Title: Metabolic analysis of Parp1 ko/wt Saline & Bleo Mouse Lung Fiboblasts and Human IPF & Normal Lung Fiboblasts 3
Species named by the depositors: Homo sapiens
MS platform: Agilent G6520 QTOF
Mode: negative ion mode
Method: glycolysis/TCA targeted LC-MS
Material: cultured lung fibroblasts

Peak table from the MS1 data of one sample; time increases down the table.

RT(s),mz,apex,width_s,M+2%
1512,335.898,6.5e2,8,-
1512,311.910,6.2e2,14,-
1513,332.914,1.3e3,32,-
1513,234.923,1.1e3,19,-
1513,248.041,6.8e2,27,-
1513,274.052,5.9e2,30,-
1514,338.896,5.9e2,29,-
1515,299.003,6.5e2,20,-
1516,116.971,9.1e2,10,-
1517,115.077,7.5e2,10,-
1517,116.968,6.4e2,16,-
1518,194.906,1.1e3,20,-
1518,227.201,6.4e2,75,-
1519,193.053,1.0e3,88,-
1520,171.101,7.0e2,52,-
1521,234.920,1.6e3,67,-
1521,1010.015,8.1e2,9,-
1521,260.919,6.8e2,14,-
1521,176.983,6.2e2,5,-
1522,270.883,6.3e2,8,-
1523,192.956,6.3e2,33,-
1524,257.816,5.9e2,21,-
1525,263.050,6.4e2,15,-
1526,194.904,9.7e2,7,-
1526,313.907,6.7e2,16,-
1526,171.136,5.9e2,19,-
1527,255.821,8.0e2,51,-
1528,292.888,1.2e3,15,-
1528,257.924,1.2e3,41,-
1528,306.075,9.9e2,67,-
1528,287.909,6.8e2,76,-
1528,396.868,6.2e2,13,-
1528,177.039,6.0e2,8,-
1529,983.994,1.1e3,7,-
1529,1008.000,6.5e2,20,-
1530,116.968,9.6e2,41,-
1530,331.918,6.3e2,12,-
1530,709.939,5.9e2,89,-
1531,256.236,1.1e3,69,-
1531,1080.005,8.2e2,27,-
1531,909.055,6.8e2,59,-
1532,270.934,7.4e2,17,-
1532,211.932,6.8e2,14,-
1532,329.922,5.9e2,22,-
1533,313.903,6.5e2,11,-
1533,396.864,6.0e2,16,-
1537,209.933,1.2e3,73,-
1537,194.904,8.4e2,15,-
1537,325.014,6.9e2,15,-
1538,968.000,1.2e3,21,-
1538,332.913,1.1e3,43,-
1538,755.982,9.5e2,15,-
1538,581.956,5.9e2,11,-
1539,248.970,9.1e2,15,-
1539,1010.025,7.9e2,63,-
1539,305.023,6.7e2,8,-
1539,882.021,6.6e2,12,-
1540,276.933,8.2e2,6,-
1543,193.053,1.2e3,8,-
1543,248.045,7.1e2,22,-
1543,152.938,6.8e2,5,-
1544,143.105,6.1e2,13,-
1545,691.978,9.8e2,10,-
1545,173.077,6.5e2,45,-
1547,299.004,7.3e2,28,-
1548,119.136,1.1e3,10,-
1548,984.001,1.0e3,17,-
1548,257.922,9.4e2,7,-
1549,134.894,1.0e3,55,-
1549,246.890,7.5e2,28,-
1550,259.920,8.2e2,56,-
1551,285.098,1.2e3,44,-
1551,241.218,8.1e2,23,-
1551,171.136,6.4e2,22,-
1551,337.899,6.1e2,28,-
1552,257.926,1.1e3,11,-
1552,310.900,8.1e2,109,-
1553,248.974,1.0e3,10,-
1555,959.983,1.3e3,22,-
1555,233.923,1.2e3,88,-
1555,984.015,1.0e3,18,-
1555,1008.004,7.4e2,31,-
1556,311.909,7.1e2,63,-
1556,364.890,6.8e2,39,-
1556,331.915,6.4e2,15,-
1556,255.823,6.3e2,11,-
1557,314.905,1.3e3,141,-
1557,284.269,8.3e2,5,-
1557,260.916,6.3e2,8,-
1559,325.018,6.6e2,31,-
1559,186.974,6.6e2,22,-
1560,116.971,8.8e2,17,-
1560,276.931,8.3e2,28,-
1561,119.135,1.1e3,8,-
1561,177.041,6.7e2,22,-
1563,313.909,7.2e2,25,-
1565,284.264,7.1e2,11,-
1567,191.019,1.1e3,31,-
1567,248.042,6.1e2,17,-
1568,186.971,7.1e2,9,-
